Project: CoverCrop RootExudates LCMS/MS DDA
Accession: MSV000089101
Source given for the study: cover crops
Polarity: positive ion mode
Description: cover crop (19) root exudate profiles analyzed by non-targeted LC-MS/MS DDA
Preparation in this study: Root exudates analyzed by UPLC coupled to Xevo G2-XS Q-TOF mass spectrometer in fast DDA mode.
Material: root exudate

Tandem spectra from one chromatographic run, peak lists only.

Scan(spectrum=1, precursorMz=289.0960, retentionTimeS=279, msms=[(83.066, 14), (83.077, 15), (109.048, 10), (143.112, 13), (155.032, 100), (172.110, 11), (182.097, 11), (186.012, 21), (207.064, 13), (231.086, 51)])

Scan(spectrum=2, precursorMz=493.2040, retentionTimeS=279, msms=[(136.113, 30), (150.060, 37), (207.066, 35), (246.127, 33), (287.118, 36), (390.035, 32), (394.168, 61), (435.218, 100), (452.217, 64), (455.032, 57)])

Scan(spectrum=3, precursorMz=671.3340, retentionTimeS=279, msms=[(269.053, 25), (305.105, 100), (348.228, 27), (423.197, 42), (462.215, 38), (485.695, 28), (505.745, 32), (520.655, 25), (556.215, 30), (662.321, 27)])

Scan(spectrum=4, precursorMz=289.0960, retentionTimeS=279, msms=[(83.065, 19), (125.101, 26), (145.072, 20), (155.035, 100), (160.088, 22), (162.127, 29), (173.046, 69), (189.059, 28), (231.085, 92), (232.092, 22)])

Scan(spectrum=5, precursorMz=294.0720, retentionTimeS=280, msms=[(99.028, 51), (115.020, 62), (124.028, 51), (133.997, 25), (145.012, 100), (149.021, 87), (149.028, 43), (160.009, 39), (161.064, 56), (203.052, 44)])

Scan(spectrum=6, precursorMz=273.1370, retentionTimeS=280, msms=[(78.990, 25), (93.988, 100), (108.088, 24), (121.066, 35), (126.138, 25), (137.102, 36), (146.106, 26), (192.102, 27), (204.984, 25), (256.093, 23)])

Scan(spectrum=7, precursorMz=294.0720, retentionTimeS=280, msms=[(105.071, 27), (105.077, 20), (115.023, 84), (116.021, 24), (145.014, 100), (149.025, 56), (160.006, 63), (203.054, 54), (203.077, 22), (205.061, 24)])

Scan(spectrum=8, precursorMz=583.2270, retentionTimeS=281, msms=[(275.173, 6), (301.099, 5), (305.100, 100), (306.103, 11), (375.077, 4), (466.144, 5), (487.159, 7), (526.217, 7), (566.217, 5), (566.249, 6)])

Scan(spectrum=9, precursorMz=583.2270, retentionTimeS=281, msms=[(99.086, 7), (152.118, 11), (207.064, 6), (231.173, 7), (237.121, 8), (305.095, 100), (305.111, 30), (306.107, 21), (342.885, 21), (423.153, 8)])

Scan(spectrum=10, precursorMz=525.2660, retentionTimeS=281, msms=[(116.071, 65), (157.050, 76), (173.058, 56), (207.069, 67), (209.980, 54), (263.016, 100), (325.194, 68), (340.165, 82), (367.067, 58), (507.276, 56)])

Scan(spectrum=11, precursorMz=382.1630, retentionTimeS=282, msms=[(99.038, 33), (100.111, 59), (100.116, 45), (112.111, 45), (150.027, 35), (215.057, 47), (220.952, 27), (316.146, 65), (364.251, 100), (365.253, 40)])

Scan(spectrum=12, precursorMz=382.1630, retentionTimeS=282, msms=[(100.114, 97), (112.114, 28), (149.021, 20), (150.034, 35), (174.064, 20), (215.065, 31), (220.951, 24), (264.166, 28), (300.127, 30), (364.252, 100)])

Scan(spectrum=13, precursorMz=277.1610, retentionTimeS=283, msms=[(95.024, 27), (113.034, 4), (177.102, 100), (178.106, 8), (195.115, 11), (196.121, 1), (201.047, 3)])

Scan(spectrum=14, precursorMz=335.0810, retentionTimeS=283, msms=[(91.059, 9), (113.114, 9), (119.084, 11), (166.123, 10), (171.148, 12), (173.140, 13), (215.055, 100), (215.067, 16), (219.111, 12), (278.149, 9)])

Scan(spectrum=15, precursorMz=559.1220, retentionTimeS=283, msms=[(207.066, 51), (293.062, 67), (297.736, 63), (298.100, 55), (301.048, 53), (319.081, 64), (395.268, 60), (448.492, 57), (488.131, 91), (515.275, 100)])

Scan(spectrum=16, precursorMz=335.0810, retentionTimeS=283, msms=[(96.086, 13), (153.137, 13), (166.124, 18), (171.151, 22), (205.107, 11), (215.053, 100), (253.150, 12), (281.235, 17), (290.213, 12), (317.149, 12)])

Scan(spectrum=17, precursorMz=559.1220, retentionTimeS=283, msms=[(127.086, 34), (171.100, 18), (305.100, 17), (349.018, 17), (401.244, 21), (427.004, 18), (460.092, 25), (477.758, 39), (479.252, 28), (559.121, 100)])

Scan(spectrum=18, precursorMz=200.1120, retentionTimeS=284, msms=[(78.034, 1), (127.055, 1), (154.066, 7), (156.082, 8), (157.088, 11), (158.092, 1), (172.075, 7), (184.112, 100), (185.119, 60), (186.124, 5)])

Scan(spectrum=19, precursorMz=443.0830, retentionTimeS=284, msms=[(132.011, 13), (161.035, 100), (161.047, 32), (170.041, 73), (199.065, 42), (204.978, 13), (206.023, 68), (207.073, 15), (235.047, 56), (263.020, 18)])

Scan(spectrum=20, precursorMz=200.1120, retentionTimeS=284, msms=[(78.034, 1), (154.066, 5), (156.081, 7), (157.089, 12), (158.095, 2), (172.076, 5), (184.112, 100), (185.119, 62), (186.123, 5)])

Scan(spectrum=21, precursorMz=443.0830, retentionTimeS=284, msms=[(96.034, 30), (132.012, 21), (161.036, 92), (170.038, 55), (170.047, 100), (199.062, 21), (206.022, 64), (235.045, 41), (273.073, 23), (385.184, 59)])

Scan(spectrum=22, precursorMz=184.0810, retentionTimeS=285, msms=[(128.062, 36), (129.069, 26), (154.066, 15), (156.081, 14), (157.089, 16), (167.078, 7), (168.081, 89), (169.089, 100), (182.095, 27), (182.105, 8)])

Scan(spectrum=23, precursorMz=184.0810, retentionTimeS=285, msms=[(115.055, 12), (127.054, 12), (128.062, 63), (129.070, 17), (144.083, 13), (154.071, 15), (157.091, 17), (168.081, 90), (169.090, 100), (182.098, 50)])

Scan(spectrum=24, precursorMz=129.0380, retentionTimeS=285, msms=[(78.048, 8), (91.056, 7), (102.042, 12), (103.049, 15), (103.055, 20), (115.057, 11), (115.066, 10), (122.966, 6), (126.046, 12), (127.054, 100)])

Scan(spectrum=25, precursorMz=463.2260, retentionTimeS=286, msms=[(116.071, 7), (265.118, 5), (280.234, 9), (283.280, 7), (304.202, 7), (349.187, 100), (350.177, 5), (377.899, 5), (433.240, 11), (433.255, 15)])

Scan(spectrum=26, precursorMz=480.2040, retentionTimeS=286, msms=[(149.025, 41), (167.042, 24), (180.106, 17), (207.067, 100), (221.071, 10), (239.133, 11), (265.107, 94), (265.123, 20), (305.734, 10), (480.198, 11)])

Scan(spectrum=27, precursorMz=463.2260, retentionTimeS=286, msms=[(165.140, 7), (167.086, 7), (252.133, 8), (280.234, 15), (349.183, 100), (350.183, 9), (350.195, 14), (358.226, 6), (433.237, 25), (434.249, 6)])

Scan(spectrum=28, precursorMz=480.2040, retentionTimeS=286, msms=[(149.022, 37), (180.099, 20), (207.057, 39), (207.066, 100), (239.140, 16), (265.102, 43), (265.113, 41), (275.121, 17), (408.310, 15), (480.201, 25)])

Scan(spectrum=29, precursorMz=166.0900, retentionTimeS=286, msms=[(83.088, 6), (84.960, 100), (91.058, 6), (121.067, 6), (123.043, 6), (138.094, 4), (139.057, 10), (140.060, 6), (140.066, 4), (152.016, 6)])

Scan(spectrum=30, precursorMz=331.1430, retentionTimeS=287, msms=[(119.088, 67), (157.079, 52), (175.077, 72), (239.090, 67), (249.072, 100), (250.089, 59), (273.161, 92), (273.174, 79), (276.065, 50), (283.212, 67)])

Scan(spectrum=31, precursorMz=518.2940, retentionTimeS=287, msms=[(87.042, 100), (87.048, 18), (89.058, 22), (89.064, 37), (133.084, 54), (133.092, 14), (265.111, 24), (418.243, 11), (475.199, 15), (510.400, 11)])

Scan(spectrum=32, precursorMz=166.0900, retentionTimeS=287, msms=[(84.961, 100), (91.052, 13), (97.968, 5), (103.053, 8), (103.061, 8), (111.048, 7), (121.030, 7), (127.055, 6), (136.081, 5), (140.047, 8)])

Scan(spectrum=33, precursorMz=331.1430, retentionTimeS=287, msms=[(97.067, 22), (110.076, 24), (112.115, 37), (117.077, 22), (122.027, 30), (147.075, 24), (186.089, 25), (189.138, 28), (249.086, 34), (273.168, 100)])

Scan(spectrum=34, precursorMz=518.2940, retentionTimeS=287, msms=[(87.044, 100), (87.051, 23), (89.061, 44), (133.086, 57), (175.095, 11), (247.063, 17), (265.107, 13), (360.006, 11), (370.182, 12), (395.097, 10)])

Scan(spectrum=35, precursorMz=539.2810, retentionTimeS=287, msms=[(114.089, 88), (434.049, 81), (510.727, 100)])

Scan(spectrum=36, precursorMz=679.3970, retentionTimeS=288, msms=[(89.061, 46), (89.067, 8), (133.087, 100), (177.107, 17), (177.118, 21), (221.147, 15), (265.175, 10), (309.202, 7), (365.196, 8), (519.284, 9)])

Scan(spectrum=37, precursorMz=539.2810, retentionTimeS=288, msms=[(210.154, 41), (233.082, 100), (257.105, 39), (266.212, 44), (284.230, 35), (328.228, 74), (395.344, 38), (410.317, 65), (523.367, 36), (523.388, 49)])

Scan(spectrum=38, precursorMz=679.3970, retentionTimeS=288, msms=[(89.060, 55), (89.066, 15), (131.067, 18), (133.088, 100), (175.098, 9), (177.104, 18), (177.115, 41), (177.127, 14), (219.123, 8), (221.140, 9)])

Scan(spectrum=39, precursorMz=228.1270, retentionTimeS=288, msms=[(100.077, 100), (110.061, 16), (111.045, 61), (118.067, 18), (119.069, 8), (128.073, 9), (145.074, 19), (146.077, 9), (182.155, 42), (200.076, 9)])

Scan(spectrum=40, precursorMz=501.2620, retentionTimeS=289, msms=[(87.043, 7), (89.062, 4), (135.084, 3), (161.068, 2), (230.165, 2), (265.109, 3), (341.272, 2), (396.243, 2), (419.186, 2), (501.260, 100)])

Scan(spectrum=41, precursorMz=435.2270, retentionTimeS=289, msms=[(110.041, 74), (117.066, 81), (255.067, 100), (286.160, 81), (291.120, 94), (292.165, 72), (313.111, 72), (336.081, 76), (392.227, 81), (415.932, 72)])

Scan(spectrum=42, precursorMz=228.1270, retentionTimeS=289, msms=[(82.067, 12), (83.088, 11), (100.076, 100), (111.045, 61), (118.066, 25), (128.072, 15), (145.073, 10), (145.083, 10), (146.079, 25), (182.155, 81)])

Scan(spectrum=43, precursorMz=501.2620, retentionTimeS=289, msms=[(89.067, 4), (112.110, 3), (189.069, 3), (189.092, 4), (319.131, 2), (372.196, 3), (377.029, 3), (456.214, 3), (465.228, 4), (501.260, 100)])

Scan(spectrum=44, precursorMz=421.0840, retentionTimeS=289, msms=[(149.024, 100), (157.049, 15), (207.066, 81), (247.059, 89), (265.107, 66), (265.120, 21), (287.098, 13), (305.104, 28), (363.075, 25), (375.108, 29)])

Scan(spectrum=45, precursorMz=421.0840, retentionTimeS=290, msms=[(149.025, 95), (157.050, 15), (179.032, 13), (207.066, 100), (247.060, 58), (265.105, 32), (305.092, 6), (305.106, 12), (363.073, 34), (375.106, 8)])

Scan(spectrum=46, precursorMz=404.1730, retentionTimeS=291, msms=[(171.002, 44), (193.048, 100), (193.057, 39), (194.052, 46), (204.061, 35), (207.075, 61), (224.166, 40), (231.095, 34), (259.272, 36), (323.133, 36)])

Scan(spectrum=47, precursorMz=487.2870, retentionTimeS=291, msms=[(89.060, 44), (99.079, 8), (133.085, 100), (134.091, 11), (170.083, 9), (177.106, 8), (228.134, 8), (239.149, 8), (299.117, 6), (431.240, 8)])

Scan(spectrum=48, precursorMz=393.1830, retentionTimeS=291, msms=[(82.074, 10), (149.024, 9), (153.138, 100), (154.147, 9), (207.055, 12), (273.105, 19), (289.109, 11), (330.192, 9), (347.184, 10), (393.178, 16)])

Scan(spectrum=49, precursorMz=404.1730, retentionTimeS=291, msms=[(151.078, 50), (160.083, 48), (193.052, 100), (208.144, 64), (224.109, 50), (259.091, 54), (304.173, 54), (305.187, 71), (322.164, 64), (323.119, 53)])

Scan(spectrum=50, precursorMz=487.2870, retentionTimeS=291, msms=[(89.061, 53), (99.093, 22), (133.087, 100), (143.108, 16), (149.032, 16), (168.076, 16), (264.127, 15), (305.107, 20), (377.093, 13), (487.291, 14)])

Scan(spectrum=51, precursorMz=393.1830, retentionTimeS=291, msms=[(112.115, 24), (144.099, 14), (153.139, 100), (167.009, 17), (210.084, 14), (261.106, 15), (273.091, 44), (273.105, 24), (277.035, 13), (278.148, 13)])

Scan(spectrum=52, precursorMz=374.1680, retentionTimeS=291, msms=[(231.093, 20), (231.103, 5), (233.107, 5), (246.113, 100), (247.117, 13), (291.116, 8), (292.118, 67), (293.121, 10), (328.192, 33), (329.200, 6)])

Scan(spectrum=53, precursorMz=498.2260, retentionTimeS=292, msms=[(144.075, 13), (207.066, 14), (232.101, 11), (403.114, 11), (417.190, 12), (468.256, 11), (476.243, 13), (480.242, 100), (480.265, 17), (481.239, 20)])

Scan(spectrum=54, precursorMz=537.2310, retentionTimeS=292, msms=[(185.061, 26), (204.145, 65), (208.064, 28), (264.199, 30), (286.115, 29), (361.161, 37), (407.132, 28), (421.123, 36), (433.205, 30), (479.247, 100)])

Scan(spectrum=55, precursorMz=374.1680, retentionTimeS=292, msms=[(231.090, 6), (233.101, 4), (246.114, 100), (247.112, 7), (247.125, 5), (261.135, 4), (292.120, 76), (293.120, 7), (328.189, 24), (329.196, 14)])

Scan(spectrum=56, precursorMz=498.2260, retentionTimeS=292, msms=[(294.098, 18), (349.174, 24), (349.193, 20), (369.132, 31), (440.178, 25), (468.251, 34), (480.230, 100), (480.252, 32), (481.242, 35), (481.264, 21)])

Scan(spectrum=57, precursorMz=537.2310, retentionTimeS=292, msms=[(112.116, 69), (207.068, 32), (279.109, 54), (322.136, 31), (326.213, 40), (349.669, 28), (456.138, 46), (479.243, 100), (480.260, 38), (494.871, 30)])

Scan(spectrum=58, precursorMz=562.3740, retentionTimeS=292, msms=[(85.029, 79), (133.089, 99), (147.069, 55), (248.108, 98), (294.092, 100), (329.198, 71), (375.087, 58), (515.192, 76), (527.266, 95), (541.251, 85)])

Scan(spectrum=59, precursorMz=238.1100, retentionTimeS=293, msms=[(95.048, 25), (95.057, 14), (109.067, 61), (110.070, 49), (110.077, 47), (121.109, 16), (131.060, 16), (138.069, 100), (147.087, 14), (193.125, 15)])

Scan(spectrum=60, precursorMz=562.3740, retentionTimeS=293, msms=[(133.094, 60), (140.073, 74), (219.176, 59), (275.718, 100), (292.160, 73), (464.128, 57), (468.283, 59), (475.265, 72), (505.191, 75), (520.329, 57)])

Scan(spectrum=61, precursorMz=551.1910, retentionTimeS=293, msms=[(160.086, 58), (190.043, 59), (207.068, 73), (265.113, 68), (270.203, 64), (337.071, 97), (353.178, 87), (472.130, 66), (507.271, 63), (534.727, 100)])

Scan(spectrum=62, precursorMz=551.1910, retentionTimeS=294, msms=[(133.086, 55), (187.150, 73), (329.096, 54), (353.135, 81), (353.167, 58), (420.671, 55), (478.778, 55), (523.284, 100), (533.239, 82), (535.305, 70)])

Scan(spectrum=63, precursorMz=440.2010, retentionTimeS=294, msms=[(108.081, 21), (126.058, 39), (161.053, 24), (161.059, 50), (208.133, 100), (257.241, 26), (397.191, 21), (404.208, 63), (422.221, 51), (423.219, 24)])

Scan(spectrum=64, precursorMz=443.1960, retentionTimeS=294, msms=[(207.062, 90), (226.149, 46), (229.047, 100), (229.066, 47), (236.058, 29), (345.055, 33), (385.183, 35), (403.175, 28), (425.110, 29), (425.242, 49)])

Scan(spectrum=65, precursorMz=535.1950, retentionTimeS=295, msms=[(112.124, 14), (151.077, 12), (322.221, 13), (383.102, 29), (384.108, 12), (392.083, 13), (435.336, 100), (436.337, 11), (454.344, 11), (491.312, 19)])

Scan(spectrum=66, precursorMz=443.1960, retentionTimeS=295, msms=[(121.029, 44), (149.029, 81), (207.065, 51), (219.023, 46), (229.048, 100), (229.056, 87), (266.076, 29), (273.100, 41), (337.180, 57), (345.062, 28)])

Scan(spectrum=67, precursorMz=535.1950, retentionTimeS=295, msms=[(116.078, 22), (294.173, 25), (301.074, 24), (363.115, 32), (383.092, 53), (391.444, 25), (407.810, 22), (435.331, 100), (436.328, 51), (525.758, 38)])

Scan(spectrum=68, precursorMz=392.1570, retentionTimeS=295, msms=[(215.052, 64), (238.104, 46), (273.089, 71), (273.102, 81), (276.061, 32), (286.242, 67), (289.103, 27), (335.112, 100), (335.128, 27), (349.148, 32)])

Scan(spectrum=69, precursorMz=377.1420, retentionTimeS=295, msms=[(100.119, 8), (121.032, 6), (130.054, 15), (149.024, 100), (166.121, 10), (166.130, 13), (183.148, 7), (207.067, 70), (207.083, 19), (212.134, 14)])

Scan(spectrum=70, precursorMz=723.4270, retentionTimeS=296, msms=[(87.043, 8), (89.057, 11), (89.067, 13), (131.070, 14), (133.088, 100), (134.100, 8), (177.110, 40), (177.123, 14), (221.144, 13), (373.168, 11)])

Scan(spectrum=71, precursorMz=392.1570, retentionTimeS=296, msms=[(112.118, 19), (215.060, 49), (263.163, 28), (273.093, 100), (275.215, 21), (289.102, 19), (335.109, 50), (335.120, 83), (335.138, 17), (375.151, 32)])

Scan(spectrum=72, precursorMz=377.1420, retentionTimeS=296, msms=[(94.075, 10), (112.121, 13), (121.035, 14), (149.025, 100), (166.124, 17), (172.085, 10), (207.064, 72), (212.132, 14), (261.122, 12), (360.179, 10)])

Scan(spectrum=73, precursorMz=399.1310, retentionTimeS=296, msms=[(149.024, 100), (152.030, 21), (207.064, 47), (208.068, 15), (230.156, 8), (251.140, 20), (259.052, 10), (308.167, 10), (312.131, 16), (382.219, 15)])

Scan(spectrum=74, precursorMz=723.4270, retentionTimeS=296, msms=[(89.055, 22), (89.059, 33), (89.064, 26), (133.084, 100), (175.100, 14), (177.109, 51), (316.203, 16), (365.198, 16), (453.058, 12), (484.156, 12)])

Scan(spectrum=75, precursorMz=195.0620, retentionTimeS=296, msms=[(65.038, 9), (65.045, 4), (77.040, 3), (92.051, 100), (93.062, 3), (93.069, 5), (104.055, 3), (128.060, 2), (151.060, 4), (181.089, 13)])

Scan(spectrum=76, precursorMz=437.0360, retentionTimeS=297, msms=[(149.026, 9), (207.064, 6), (207.075, 5), (208.070, 7), (223.064, 6), (245.042, 8), (254.209, 100), (254.224, 26), (331.169, 5), (419.244, 5)])

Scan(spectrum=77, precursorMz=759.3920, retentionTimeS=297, msms=[(417.078, 3), (421.135, 3), (444.100, 4), (493.138, 5), (564.318, 4), (619.562, 3), (682.286, 3), (697.586, 3), (715.162, 4), (759.395, 100)])

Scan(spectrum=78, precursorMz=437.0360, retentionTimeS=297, msms=[(207.070, 25), (223.060, 17), (245.047, 36), (254.198, 22), (254.214, 100), (254.230, 24), (255.219, 34), (273.195, 22), (311.107, 21), (419.206, 18)])

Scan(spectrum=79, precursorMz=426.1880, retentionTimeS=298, msms=[(101.120, 60), (112.114, 65), (120.080, 95), (126.066, 57), (139.922, 51), (152.076, 56), (311.087, 64), (313.064, 58), (351.222, 100), (409.246, 70)])

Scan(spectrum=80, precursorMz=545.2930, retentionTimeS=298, msms=[(87.045, 100), (143.111, 17), (223.064, 17), (249.121, 15), (271.121, 23), (392.036, 15), (397.065, 15), (478.108, 13), (489.206, 14), (528.182, 13)])

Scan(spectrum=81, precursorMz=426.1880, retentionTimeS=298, msms=[(100.113, 66), (114.089, 84), (174.056, 66), (264.194, 83), (328.170, 86), (351.208, 61), (386.216, 100), (391.240, 71), (409.182, 67), (426.191, 60)])

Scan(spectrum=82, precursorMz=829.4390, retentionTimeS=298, msms=[(421.118, 9), (437.960, 4), (462.152, 3), (531.124, 5), (553.205, 5), (673.698, 11), (705.635, 4), (752.372, 5), (799.707, 4), (829.428, 100)])

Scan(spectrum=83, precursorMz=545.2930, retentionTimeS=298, msms=[(87.047, 4), (127.092, 3), (133.090, 13), (170.063, 3), (177.112, 3), (441.078, 3), (478.365, 3), (523.773, 3), (527.288, 3), (545.285, 100)])

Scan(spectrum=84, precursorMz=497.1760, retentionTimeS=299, msms=[(112.123, 2), (112.997, 2), (175.991, 3), (207.079, 3), (349.185, 100), (350.192, 13), (358.680, 2), (410.019, 3), (456.122, 2), (481.190, 2)])

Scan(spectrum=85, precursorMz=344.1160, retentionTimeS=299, msms=[(101.042, 12), (105.069, 21), (145.030, 100), (149.031, 9), (164.043, 11), (177.054, 49), (177.066, 38), (262.211, 11), (263.136, 28), (263.177, 16)])

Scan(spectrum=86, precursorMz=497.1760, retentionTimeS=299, msms=[(110.108, 1), (207.067, 1), (265.110, 2), (268.221, 2), (312.933, 1), (327.027, 1), (349.184, 100), (350.190, 11), (408.952, 1), (457.144, 1)])

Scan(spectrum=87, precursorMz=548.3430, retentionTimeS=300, msms=[(89.061, 31), (133.086, 100), (134.089, 8), (177.108, 13), (177.119, 9), (228.144, 9), (435.325, 10), (458.278, 9), (531.332, 22), (531.355, 9)])

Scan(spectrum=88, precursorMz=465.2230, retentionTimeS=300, msms=[(149.023, 28), (207.067, 73), (256.085, 42), (265.103, 59), (265.116, 41), (266.109, 26), (286.148, 28), (291.132, 29), (313.163, 25), (465.217, 100)])

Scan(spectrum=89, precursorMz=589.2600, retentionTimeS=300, msms=[(207.075, 6), (334.085, 8), (360.153, 7), (365.200, 7), (383.107, 6), (457.147, 100), (458.156, 17), (558.289, 11), (571.274, 9), (572.332, 6)])

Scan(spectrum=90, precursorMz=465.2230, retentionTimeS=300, msms=[(112.113, 30), (206.204, 27), (250.152, 34), (280.221, 29), (304.169, 31), (306.773, 56), (366.134, 36), (383.133, 39), (401.713, 38), (465.217, 100)])

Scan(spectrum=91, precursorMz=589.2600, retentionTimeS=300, msms=[(247.057, 4), (322.100, 6), (380.191, 5), (456.048, 5), (457.150, 100), (458.152, 23), (514.185, 4), (545.331, 5), (567.311, 4), (571.265, 4)])

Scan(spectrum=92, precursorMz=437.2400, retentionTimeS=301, msms=[(123.054, 8), (156.103, 8), (166.131, 9), (171.064, 8), (193.105, 8), (207.073, 8), (254.208, 67), (254.218, 100), (255.214, 20), (300.222, 8)])

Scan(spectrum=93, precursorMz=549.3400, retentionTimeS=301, msms=[(127.056, 60), (133.083, 68), (175.157, 57), (211.079, 53), (309.149, 49), (320.101, 62), (337.265, 100), (415.297, 62), (436.342, 71), (532.352, 53)])

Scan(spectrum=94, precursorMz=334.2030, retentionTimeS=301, msms=[(143.086, 35), (159.123, 40), (166.133, 31), (175.149, 41), (185.135, 38), (201.165, 100), (202.166, 44), (229.163, 30), (245.193, 33), (252.161, 43)])

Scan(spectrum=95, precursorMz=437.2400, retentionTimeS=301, msms=[(207.070, 31), (233.071, 30), (254.213, 100), (255.219, 34), (288.206, 19), (308.094, 20), (392.174, 17), (392.192, 18), (392.207, 25), (437.235, 52)])

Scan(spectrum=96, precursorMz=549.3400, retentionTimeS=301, msms=[(89.064, 100), (133.083, 77), (147.049, 60), (192.011, 81), (303.221, 76), (328.262, 89), (353.164, 82), (417.113, 84), (429.198, 60), (435.335, 95)])

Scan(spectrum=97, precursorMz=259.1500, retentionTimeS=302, msms=[(71.060, 12), (79.057, 4), (107.050, 15), (110.981, 5), (136.111, 32), (136.123, 5), (136.932, 3), (137.113, 4), (153.139, 100), (202.097, 4)])

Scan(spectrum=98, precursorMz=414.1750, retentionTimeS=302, msms=[(100.114, 58), (114.087, 31), (149.028, 47), (202.192, 34), (207.067, 100), (261.210, 56), (287.120, 38), (297.254, 30), (315.070, 30), (397.306, 34)])

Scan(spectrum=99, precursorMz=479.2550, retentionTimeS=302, msms=[(149.021, 35), (207.073, 20), (223.164, 22), (231.110, 23), (265.108, 32), (288.986, 31), (305.107, 100), (324.230, 42), (370.096, 22), (409.120, 24)])

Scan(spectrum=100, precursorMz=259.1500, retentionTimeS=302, msms=[(71.059, 14), (71.064, 10), (107.051, 55), (117.079, 9), (136.111, 50), (136.119, 26), (149.025, 9), (153.138, 100), (153.145, 62), (160.079, 19)])
